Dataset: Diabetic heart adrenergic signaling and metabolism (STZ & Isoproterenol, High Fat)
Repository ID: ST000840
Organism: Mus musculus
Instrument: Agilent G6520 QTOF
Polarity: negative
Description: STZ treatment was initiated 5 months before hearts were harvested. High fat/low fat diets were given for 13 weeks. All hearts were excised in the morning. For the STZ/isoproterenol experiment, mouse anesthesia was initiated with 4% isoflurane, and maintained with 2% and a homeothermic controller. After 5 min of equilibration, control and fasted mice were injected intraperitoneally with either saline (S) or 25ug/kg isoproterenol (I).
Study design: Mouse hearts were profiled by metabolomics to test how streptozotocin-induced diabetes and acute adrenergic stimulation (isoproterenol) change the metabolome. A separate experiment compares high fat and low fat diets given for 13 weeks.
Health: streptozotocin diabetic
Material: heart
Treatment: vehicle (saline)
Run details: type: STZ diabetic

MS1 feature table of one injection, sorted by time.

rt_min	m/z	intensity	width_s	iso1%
15.60	208.924	9.9e2	10	-
15.62	96.963	3.0e3	18	-
15.62	244.046	1.2e3	16	-
15.63	272.075	3.0e3	29	-
15.63	242.067	2.5e3	19	-
15.63	218.025	9.4e2	15	-
15.63	249.022	9.1e2	12	-
15.63	167.027	9.1e2	23	-
15.65	344.017	4.3e3	27	-
15.65	78.954	1.7e3	21	-
15.67	346.019	9.2e2	11	-
15.68	515.265	1.1e3	26	-
15.68	215.021	9.7e2	93	-
15.68	444.221	9.4e2	69	-
15.70	345.073	1.7e3	50	-
15.70	513.275	1.3e3	66	-
15.70	145.052	9.9e2	40	-
15.72	461.255	1.5e3	139	-
15.73	143.037	1.1e3	26	-
15.73	488.265	1.0e3	11	-
15.73	447.254	9.6e2	66	-
15.73	472.232	8.9e2	43	-
15.75	274.040	1.5e3	47	22
15.75	529.267	1.0e3	111	-
15.78	249.021	8.8e2	9	-
15.78	210.913	8.1e2	12	-
15.80	255.062	1.6e3	17	-
15.80	501.246	9.6e2	61	-
15.80	327.006	9.1e2	40	-
15.82	442.114	9.0e2	65	-
15.88	248.961	9.2e2	27	-
15.88	198.945	8.3e2	9	-
15.92	515.262	1.2e3	28	-
15.92	1112.950	1.0e3	345	-
15.92	256.221	8.6e2	27	-
15.96	280.222	9.6e2	19	-
16.05	116.953	1.3e3	24	-
16.06	308.063	1.3e3	27	-
16.06	272.075	1.2e3	17	-
16.10	714.139	1.7e3	13	34
16.11	236.849	9.0e2	18	-
16.16	937.973	1.9e3	650	-
16.16	249.023	1.0e3	17	-
16.16	280.222	9.5e2	77	-
16.20	280.225	9.9e2	17	-
16.21	134.886	1.7e3	137	-
16.23	78.954	2.5e3	10	-
16.23	161.984	1.1e3	12	-
16.23	197.956	1.0e3	16	-
16.26	489.258	1.8e3	233	-
16.26	174.945	1.0e3	32	-
16.31	325.010	1.8e3	160	29
16.33	463.252	8.6e2	21	-
16.33	136.883	8.6e2	18	-
16.35	249.021	9.0e2	8	-
16.38	345.074	1.7e3	87	-
16.40	247.030	2.0e3	189	-
16.41	196.894	9.9e2	18	-
16.46	390.236	9.8e2	129	-
16.50	1121.983	8.3e2	114	-
16.53	249.024	1.0e3	14	-
16.55	116.957	9.5e2	12	-
16.63	714.141	2.3e3	17	24
16.63	435.265	8.2e2	48	-
16.64	488.261	9.1e2	58	-
16.66	194.900	1.5e3	18	-
16.66	134.886	1.4e3	97	-
16.66	155.938	8.3e2	35	-
16.71	196.892	8.6e2	6	-
16.74	122.960	1.5e3	184	-
16.76	327.010	8.2e2	17	-
16.78	174.946	9.6e2	21	-
16.83	463.255	1.0e3	25	-
16.83	249.024	8.7e2	8	-
16.84	447.252	1.0e3	12	-
16.86	470.238	1.1e3	46	-
16.86	444.223	8.6e2	31	-
16.88	196.896	9.4e2	29	-
16.94	194.901	1.4e3	12	-
16.94	327.004	9.1e2	21	-
16.94	116.954	9.1e2	5	-
16.98	463.264	9.7e2	9	-
16.98	196.893	9.2e2	8	-
16.99	515.263	8.5e2	39	-
17.06	116.954	9.1e2	31	-
17.08	198.943	1.2e3	53	-
17.08	434.278	1.1e3	129	-
17.09	603.938	1.2e3	234	-
17.18	287.901	9.1e2	6	-
17.21	447.257	1.1e3	65	38
17.23	408.265	8.9e2	60	-
17.27	173.948	1.1e3	84	-
17.37	210.920	2.1e3	66	-
17.41	307.064	1.2e3	20	-
17.44	198.944	1.6e3	38	-
17.44	408.265	8.9e2	51	-
17.46	287.900	1.1e3	14	-
17.46	444.222	8.1e2	40	-
17.51	249.021	9.1e2	9	-
17.51	470.235	8.7e2	15	-
